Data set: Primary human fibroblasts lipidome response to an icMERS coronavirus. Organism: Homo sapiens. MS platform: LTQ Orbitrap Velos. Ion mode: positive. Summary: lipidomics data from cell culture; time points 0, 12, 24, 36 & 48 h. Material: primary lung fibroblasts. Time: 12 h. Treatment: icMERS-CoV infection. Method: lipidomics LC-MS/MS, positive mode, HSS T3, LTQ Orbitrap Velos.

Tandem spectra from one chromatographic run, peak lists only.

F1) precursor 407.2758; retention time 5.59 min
Minor, ≤ 5 %	351.059 / 371.252 / 171.137
Intermediate, 5–20 %	334.232 / 292.296 / 372.311 / 347.086 / 349.250 / 319.305 / 375.203 / 323.176 / 320.272 / 332.284 / 348.094 / 303.145
Dominant, > 20 %	362.274 / 305.235 / 389.315 / 390.307 / 88.124 / 344.115 / 304.180

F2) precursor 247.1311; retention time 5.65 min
Minor, ≤ 5 %	121.127 / 131.089 / 135.066 / 185.095 / 124.085
Intermediate, 5–20 %	149.100 / 173.123 / 177.151 / 203.159 / 230.192 / 151.137 / 139.103 / 155.019 / 175.001 / 167.052 / 211.236
Dominant, > 20 %	229.141 / 187.146 / 189.169 / 191.162 / 201.142 / 125.093

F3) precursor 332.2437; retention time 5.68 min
Dominant, > 20 %	113.060 / 151.112 / 310.833 / 292.783 / 122.073 / 260.856 / 93.935

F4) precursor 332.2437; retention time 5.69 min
Intermediate, 5–20 %	216.216 / 142.129 / 123.132 / 138.990 / 229.021 / 260.190 / 304.313 / 223.115 / 187.132 / 275.287 / 125.083 / 212.160 / 115.083 / 111.021
Dominant, > 20 %	169.155 / 314.278 / 315.179 / 287.246 / 112.917 / 269.095 / 151.073 / 211.132

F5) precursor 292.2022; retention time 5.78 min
Minor, ≤ 5 %	277.339 / 238.249
Intermediate, 5–20 %	206.126 / 233.148 / 232.078 / 235.246 / 218.272 / 207.091 / 210.263 / 149.019 / 230.258 / 247.161 / 264.303 / 113.032 / 262.137 / 219.170 / 135.168 / 204.186 / 220.182
Dominant, > 20 %	274.173 / 209.159 / 275.207

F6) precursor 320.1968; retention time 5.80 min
Minor, ≤ 5 %	186.042 / 236.159 / 143.008 / 171.108 / 123.073 / 115.077 / 273.223 / 292.232
Intermediate, 5–20 %	275.100 / 157.135 / 99.051 / 125.088 / 285.241 / 257.261 / 262.165 / 185.157 / 139.027 / 135.106
Dominant, > 20 %	302.222 / 237.144 / 246.086 / 303.235

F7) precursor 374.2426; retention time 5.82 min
Intermediate, 5–20 %	290.344 / 153.000 / 254.179 / 282.199 / 253.261 / 293.247 / 273.158 / 136.893 / 179.034 / 193.123 / 251.146 / 123.022 / 211.112 / 226.137 / 143.029 / 175.098
Dominant, > 20 %	311.131 / 357.264 / 329.189 / 356.211 / 291.208 / 314.285

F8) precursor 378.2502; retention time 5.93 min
Minor, ≤ 5 %	115.026 / 111.075 / 262.169 / 315.203 / 318.206 / 112.980 / 127.114 / 293.106 / 123.069 / 285.230
Intermediate, 5–20 %	304.243 / 361.286 / 333.325 / 102.108
Dominant, > 20 %	292.193 / 360.313

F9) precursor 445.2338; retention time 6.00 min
Minor, ≤ 5 %	197.126 / 341.083 / 257.958 / 181.109 / 413.369 / 401.982 / 221.190
Intermediate, 5–20 %	329.188 / 427.397 / 255.157 / 385.207 / 313.155 / 253.199 / 436.904 / 239.188 / 428.374 / 369.196 / 387.361 / 358.664 / 269.081
Dominant, > 20 %	429.136 / 371.339

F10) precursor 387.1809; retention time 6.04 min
Minor, ≤ 5 %	144.937 / 245.070 / 96.929 / 137.005 / 329.246 / 108.936 / 271.094 / 327.129
Intermediate, 5–20 %	263.046 / 126.906 / 265.039 / 369.226 / 233.120 / 118.953
Dominant, > 20 %	104.988 / 281.053

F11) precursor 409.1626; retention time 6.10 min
Minor, ≤ 5 %	361.310 / 362.302 / 351.253 / 335.217 / 360.288 / 373.405 / 390.362 / 345.254 / 346.226
Intermediate, 5–20 %	391.295 / 332.254 / 333.216 / 364.243 / 363.361 / 349.305
Dominant, > 20 %	392.254 / 293.173 / 292.189

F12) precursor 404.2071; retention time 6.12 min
Minor, ≤ 5 %	123.056 / 292.135 / 314.219 / 141.036 / 396.041 / 394.852 / 325.269 / 357.388 / 191.100 / 368.188 / 307.104 / 390.272 / 316.272 / 213.153 / 253.182
Intermediate, 5–20 %	344.161 / 267.280 / 360.412
Dominant, > 20 %	387.293 / 359.119 / 386.265 / 341.126

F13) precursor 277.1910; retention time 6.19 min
Minor, ≤ 5 %	139.078 / 191.107 / 165.050 / 159.026 / 163.113 / 132.150
Intermediate, 5–20 %	231.203 / 203.172 / 217.180 / 148.987 / 205.135 / 219.175 / 245.149 / 235.263 / 221.138 / 249.215 / 260.092 / 207.147 / 123.128 / 241.195 / 193.999
Dominant, > 20 %	259.137

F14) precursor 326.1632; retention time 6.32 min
Minor, ≤ 5 %	155.109
Intermediate, 5–20 %	294.200 / 291.259 / 268.167 / 251.075 / 237.187 / 284.166 / 242.211 / 247.196 / 311.347 / 225.064 / 141.055 / 224.076 / 253.117 / 279.130 / 123.109
Dominant, > 20 %	281.102 / 308.278 / 309.239 / 243.108 / 219.099 / 263.245

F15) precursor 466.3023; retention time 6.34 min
Minor, ≤ 5 %	411.213
Intermediate, 5–20 %	393.375 / 403.262 / 292.272 / 249.924 / 390.323 / 382.168 / 392.427 / 407.408 / 350.382 / 424.878 / 123.132 / 409.291 / 238.289 / 173.131 / 358.339 / 189.183
Dominant, > 20 %	448.339 / 449.327 / 421.287 / 419.381 / 408.416

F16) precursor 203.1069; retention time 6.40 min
Minor, ≤ 5 %	112.080 / 174.150 / 95.085 / 103.005
Intermediate, 5–20 %	147.129 / 143.106 / 105.138 / 113.090 / 116.033 / 162.011 / 121.107 / 133.135 / 145.026
Dominant, > 20 %	185.141 / 155.128 / 74.074 / 175.179 / 170.103 / 161.175 / 157.036

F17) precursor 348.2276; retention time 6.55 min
Intermediate, 5–20 %	275.197 / 293.306 / 320.276 / 99.072 / 304.188 / 313.322 / 333.180 / 155.005 / 249.209 / 264.220 / 222.265 / 127.040 / 152.106 / 181.080 / 179.133 / 154.110 / 209.188
Dominant, > 20 %	330.307 / 331.257 / 285.160 / 292.233 / 301.211

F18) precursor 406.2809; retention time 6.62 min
Minor, ≤ 5 %	306.290 / 299.273 / 348.380 / 127.055 / 94.936 / 332.234 / 243.190 / 181.186
Intermediate, 5–20 %	305.277 / 346.175 / 360.359 / 343.246 / 322.387 / 371.296 / 370.412 / 267.331 / 276.264
Dominant, > 20 %	304.206 / 388.251 / 361.334 / 389.314 / 362.168

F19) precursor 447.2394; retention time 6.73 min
Minor, ≤ 5 %	180.973 / 251.134
Intermediate, 5–20 %	389.195 / 307.055 / 430.487 / 384.250 / 171.199 / 373.357 / 85.064 / 269.114 / 403.165 / 363.136 / 311.235 / 255.163
Dominant, > 20 %	289.093 / 402.354 / 431.202 / 429.270 / 141.107 / 345.328 / 388.199 / 387.262

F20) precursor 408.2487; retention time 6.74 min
Minor, ≤ 5 %	306.266 / 350.366 / 345.380 / 307.222 / 372.311 / 389.402 / 364.295 / 122.953 / 292.978 / 318.224 / 348.254 / 277.287
Intermediate, 5–20 %	390.335 / 373.292 / 360.254 / 361.320
Dominant, > 20 %	292.214 / 391.311 / 363.294 / 332.324 / 362.377

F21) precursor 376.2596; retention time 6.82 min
Minor, ≤ 5 %	209.082 / 292.227 / 313.192 / 320.250 / 359.230 / 295.259
Intermediate, 5–20 %	293.155 / 358.266 / 302.154
Dominant, > 20 %	376.265

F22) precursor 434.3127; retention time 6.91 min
Minor, ≤ 5 %	425.840 / 392.451 / 282.184 / 269.217 / 323.039 / 387.377 / 292.195
Intermediate, 5–20 %	416.342 / 371.348
Dominant, > 20 %	389.275 / 376.356 / 388.258

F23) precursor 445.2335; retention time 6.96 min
Minor, ≤ 5 %	426.821 / 360.326 / 297.252 / 361.274 / 315.175 / 329.249 / 371.441 / 311.223 / 369.421 / 398.437 / 116.072 / 240.136 / 341.193
Intermediate, 5–20 %	427.447 / 385.301 / 377.378 / 239.115 / 400.289 / 387.426 / 399.410 / 436.716
Dominant, > 20 %	429.191

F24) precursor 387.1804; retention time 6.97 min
Minor, ≤ 5 %	145.027 / 245.074 / 96.993 / 369.198 / 136.961 / 108.959
Intermediate, 5–20 %	263.052 / 126.934 / 265.072 / 118.965 / 233.015
Dominant, > 20 %	104.999 / 281.048

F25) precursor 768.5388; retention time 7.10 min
Dominant, > 20 %	393.254 / 732.274 / 725.518 / 581.056 / 667.668 / 664.590 / 453.243 / 751.643 / 471.279 / 555.182 / 697.087 / 691.763 / 754.096 / 436.114 / 684.708 / 503.312 / 387.313 / 750.730 / 705.180 / 502.085 / 649.175 / 708.683

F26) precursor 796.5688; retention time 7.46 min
Intermediate, 5–20 %	736.465 / 722.295 / 719.042 / 611.010 / 346.356 / 461.656 / 696.678 / 184.063 / 752.428 / 748.145 / 532.254 / 720.614 / 739.484 / 657.803
Dominant, > 20 %	398.381 / 421.389 / 399.462 / 778.794 / 761.945 / 652.464 / 634.164 / 771.358

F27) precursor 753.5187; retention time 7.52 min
Minor, ≤ 5 %	654.001 / 186.992 / 227.909 / 643.240 / 641.001 / 139.004 / 745.138 / 348.926 / 404.152 / 399.129 / 587.478 / 279.930
Dominant, > 20 %	377.263 / 378.266 / 376.259

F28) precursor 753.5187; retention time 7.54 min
Dominant, > 20 %	377.277 / 378.265 / 376.280

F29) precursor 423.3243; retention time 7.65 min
Intermediate, 5–20 %	377.263 / 423.322
Dominant, > 20 %	378.265

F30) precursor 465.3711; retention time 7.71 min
Minor, ≤ 5 %	380.047 / 393.372
Intermediate, 5–20 %	250.241 / 407.362 / 403.051 / 321.262 / 156.060 / 362.985 / 421.448 / 335.329 / 440.017 / 283.256 / 381.321 / 408.002
Dominant, > 20 %	378.274 / 402.319 / 376.375 / 420.337 / 377.350 / 448.305 / 447.234 / 405.238

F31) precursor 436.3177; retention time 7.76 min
Intermediate, 5–20 %	219.158 / 337.876 / 351.341
Dominant, > 20 %	377.262 / 376.260

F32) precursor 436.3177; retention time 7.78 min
Minor, ≤ 5 %	352.413 / 392.091 / 323.069 / 362.275 / 356.822 / 350.858 / 401.250
Intermediate, 5–20 %	378.365 / 391.419 / 418.417 / 419.307
Dominant, > 20 %	377.321 / 376.299

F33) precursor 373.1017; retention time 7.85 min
Dominant, > 20 %	313.199 / 346.069 / 207.844 / 105.964 / 286.924 / 127.936 / 295.883 / 120.094

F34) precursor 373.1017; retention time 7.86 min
Intermediate, 5–20 %	317.303 / 328.345 / 255.170 / 213.123 / 183.114 / 268.299 / 345.360 / 364.771 / 237.226 / 299.265 / 327.259 / 312.187 / 261.256 / 291.060 / 137.012 / 309.210
Dominant, > 20 %	355.232 / 313.246 / 271.234 / 356.323 / 257.219 / 315.341

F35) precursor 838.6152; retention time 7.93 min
Intermediate, 5–20 %	626.467 / 754.276 / 779.760 / 751.725 / 671.604 / 789.282 / 803.614 / 462.319 / 463.250 / 758.063 / 635.198 / 615.134 / 699.766 / 778.847 / 542.200 / 528.267 / 454.333 / 491.338 / 631.762
Dominant, > 20 %	653.674 / 821.440 / 794.214

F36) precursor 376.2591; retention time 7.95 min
Minor, ≤ 5 %	275.203
Intermediate, 5–20 %	209.152 / 292.265
Dominant, > 20 %	293.182 / 358.267 / 302.180

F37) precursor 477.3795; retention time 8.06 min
Minor, ≤ 5 %	378.257
Intermediate, 5–20 %	376.296 / 377.286
Dominant, > 20 %	102.038

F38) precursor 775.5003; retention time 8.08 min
Dominant, > 20 %	399.245 / 398.241 / 400.248

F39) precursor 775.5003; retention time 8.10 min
Dominant, > 20 %	399.272 / 400.260 / 398.289

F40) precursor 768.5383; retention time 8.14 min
Minor, ≤ 5 %	733.217 / 684.352 / 645.275 / 516.357
Intermediate, 5–20 %	707.549 / 711.464 / 394.086 / 741.706 / 377.895 / 713.158 / 564.625 / 476.454 / 710.247
Dominant, > 20 %	376.361 / 751.658 / 393.338 / 750.353

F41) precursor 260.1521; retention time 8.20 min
Minor, ≤ 5 %	176.095 / 177.079
Intermediate, 5–20 %	245.129
Dominant, > 20 %	260.151

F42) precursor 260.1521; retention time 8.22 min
Intermediate, 5–20 %	149.019 / 245.190 / 138.094 / 106.118 / 155.095 / 216.985 / 175.107 / 169.178 / 184.193 / 216.136 / 241.177 / 137.148 / 205.143 / 176.034 / 149.984 / 225.022 / 203.057 / 179.147
Dominant, > 20 %	218.096 / 243.176 / 242.184 / 204.133

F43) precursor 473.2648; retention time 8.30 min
Intermediate, 5–20 %	417.331 / 459.044 / 413.308 / 315.351 / 428.487 / 402.310 / 388.221
Dominant, > 20 %	456.327 / 455.519 / 371.261 / 385.333 / 415.426 / 410.456 / 226.156 / 289.182 / 329.987 / 283.150 / 341.268 / 454.024 / 464.875 / 433.283 / 441.515

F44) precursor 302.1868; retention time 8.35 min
Minor, ≤ 5 %	258.204 / 228.182 / 257.302 / 181.226 / 195.105 / 246.281 / 163.205 / 231.173 / 224.126 / 208.261 / 189.202 / 114.096
Intermediate, 5–20 %	284.320 / 218.203 / 276.310 / 239.289
Dominant, > 20 %	275.245 / 285.176

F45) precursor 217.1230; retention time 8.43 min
Minor, ≤ 5 %	107.082 / 132.982 / 78.989
Intermediate, 5–20 %	176.056 / 149.101 / 157.980 / 161.084 / 135.077 / 111.076 / 187.197 / 129.107 / 95.083 / 156.175
Dominant, > 20 %	199.163 / 189.195 / 157.138 / 173.112 / 154.925 / 175.127

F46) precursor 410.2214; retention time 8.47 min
Intermediate, 5–20 %	350.294 / 328.239 / 326.308 / 351.338 / 382.362 / 123.027 / 332.229 / 254.281 / 376.370 / 378.444 / 253.106 / 401.950 / 349.225 / 338.280 / 323.194
Dominant, > 20 %	392.365 / 393.308 / 309.224 / 327.263 / 336.265 / 352.404 / 365.318

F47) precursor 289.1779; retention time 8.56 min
Minor, ≤ 5 %	135.040 / 216.175 / 189.064
Intermediate, 5–20 %	231.241 / 272.083 / 149.050 / 191.068 / 228.182 / 107.093 / 88.049 / 233.035 / 227.217 / 229.150 / 167.111 / 215.236 / 217.144 / 205.136 / 242.978 / 175.143
Dominant, > 20 %	271.146 / 106.076 / 261.263

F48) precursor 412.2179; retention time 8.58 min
Minor, ≤ 5 %	379.277 / 367.335 / 337.223 / 309.214
Intermediate, 5–20 %	329.259 / 311.246 / 328.228 / 369.287 / 403.982 / 351.344 / 352.330 / 371.141 / 354.250 / 336.320 / 385.725 / 368.043
Dominant, > 20 %	394.479 / 395.418 / 338.302 / 403.238 / 393.797 / 327.196

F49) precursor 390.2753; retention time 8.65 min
Intermediate, 5–20 %	348.319 / 306.360 / 307.299 / 382.027 / 316.200 / 308.346 / 334.254 / 327.360 / 187.144 / 340.369 / 318.291 / 293.261 / 331.378 / 288.232 / 260.266 / 332.255 / 329.260 / 330.170
Dominant, > 20 %	372.321 / 373.334 / 360.311 / 346.380

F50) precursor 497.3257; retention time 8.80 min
Intermediate, 5–20 %	453.179 / 299.066 / 284.908 / 452.333 / 460.268 / 258.004 / 309.792 / 412.886 / 267.084 / 183.148 / 169.154 / 353.387 / 403.421 / 409.296
Dominant, > 20 %	480.514 / 479.390 / 410.357 / 441.344 / 437.381 / 439.393 / 461.306 / 393.299

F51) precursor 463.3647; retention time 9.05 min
Minor, ≤ 5 %	378.196 / 419.175 / 427.496 / 431.487 / 305.231 / 197.187 / 417.305 / 265.292 / 187.007 / 339.268 / 377.349 / 429.303 / 363.179 / 362.396
Intermediate, 5–20 %	405.409 / 433.939 / 403.293
Dominant, > 20 %	376.316 / 446.253 / 445.532 / 407.178 / 390.283

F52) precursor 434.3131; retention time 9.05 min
Intermediate, 5–20 %	160.144 / 156.027 / 308.145 / 298.917
Dominant, > 20 %	416.292 / 376.260 / 350.246 / 98.984 / 210.184 / 334.726 / 434.314

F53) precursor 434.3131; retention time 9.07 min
Minor, ≤ 5 %	353.260 / 348.926 / 324.949 / 304.356
Intermediate, 5–20 %	417.268 / 388.403 / 374.163 / 365.050 / 323.010 / 320.973 / 225.227 / 403.262 / 402.442 / 335.364 / 333.326 / 210.133
Dominant, > 20 %	416.284 / 376.239 / 389.390 / 390.401 / 334.697 / 425.659

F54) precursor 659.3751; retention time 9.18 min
Intermediate, 5–20 %	251.782 / 601.577 / 519.435 / 401.363 / 574.177 / 648.052 / 588.289 / 541.415 / 503.399 / 532.574 / 565.645 / 393.253
Dominant, > 20 %	616.315 / 641.612 / 557.545 / 642.511 / 429.436 / 599.305 / 529.645 / 326.886 / 616.974 / 408.717

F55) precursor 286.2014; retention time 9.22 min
Intermediate, 5–20 %	173.088 / 259.266 / 229.113 / 170.214 / 186.205 / 164.996 / 95.130 / 225.094 / 255.196 / 231.183 / 212.190 / 242.185 / 228.016 / 187.231 / 109.109 / 223.137 / 252.297 / 251.135
Dominant, > 20 %	269.296 / 268.228 / 230.079 / 226.282

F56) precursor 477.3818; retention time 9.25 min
Intermediate, 5–20 %	432.525 / 419.337 / 364.220 / 442.427 / 417.275 / 445.529 / 420.259 / 377.156 / 441.532 / 383.330 / 430.429 / 415.111 / 365.316 / 433.189
Dominant, > 20 %	102.106 / 459.201 / 460.356 / 250.198 / 421.345 / 376.184 / 468.895 / 439.367

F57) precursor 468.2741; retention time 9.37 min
Intermediate, 5–20 %	460.219 / 432.278 / 333.204 / 421.236 / 197.085 / 424.260 / 250.162 / 347.408 / 383.259 / 220.961 / 352.288 / 405.494 / 425.191 / 411.051 / 319.309
Dominant, > 20 %	451.407 / 450.385 / 410.236 / 423.381 / 459.080 / 409.326 / 408.345

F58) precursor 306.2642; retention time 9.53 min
Minor, ≤ 5 %	216.134 / 250.072 / 149.126 / 247.202 / 109.130 / 258.790 / 271.245 / 207.150 / 249.309
Intermediate, 5–20 %	217.268 / 265.080 / 145.146 / 171.101 / 222.208 / 278.281 / 167.045 / 261.290 / 239.095 / 262.084 / 165.859
Dominant, > 20 %	289.270 / 288.209

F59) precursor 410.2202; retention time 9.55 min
Minor, ≤ 5 %	314.330
Intermediate, 5–20 %	347.318 / 337.332 / 327.136 / 365.406 / 350.243 / 402.478 / 280.231 / 283.272 / 271.116 / 375.320 / 325.105 / 309.196 / 336.290 / 220.983 / 383.288 / 376.379 / 379.341 / 289.320 / 354.177
Dominant, > 20 %	392.258 / 393.306

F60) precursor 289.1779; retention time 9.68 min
Minor, ≤ 5 %	229.175 / 228.232 / 177.135 / 205.132 / 253.254
Intermediate, 5–20 %	149.030 / 243.153 / 261.161 / 167.184 / 245.230 / 257.153 / 233.182 / 227.237 / 247.246 / 219.136 / 88.123 / 272.250 / 107.097 / 189.151 / 201.126
Dominant, > 20 %	271.186 / 106.005

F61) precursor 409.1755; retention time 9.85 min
Minor, ≤ 5 %	263.249 / 293.171
Intermediate, 5–20 %	374.372 / 349.237 / 185.076 / 364.404 / 140.068 / 307.274 / 365.268 / 390.426 / 363.386 / 351.329 / 308.198 / 237.085 / 191.084 / 306.104 / 319.747 / 223.069 / 345.312
Dominant, > 20 %	391.296 / 392.305 / 373.301

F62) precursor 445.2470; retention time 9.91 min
Minor, ≤ 5 %	400.461 / 341.255 / 440.103 / 360.162 / 329.174 / 187.189 / 291.207 / 325.291 / 410.315 / 387.157 / 299.173 / 373.286 / 351.274 / 350.151 / 323.205
Intermediate, 5–20 %	427.213 / 385.266 / 428.376 / 371.086 / 436.925 / 401.321
Dominant, > 20 %	429.089

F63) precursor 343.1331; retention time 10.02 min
Minor, ≤ 5 %	243.125 / 283.198 / 313.069 / 209.178 / 298.334
Intermediate, 5–20 %	240.202 / 325.173
Dominant, > 20 %	223.025 / 104.965 / 221.085
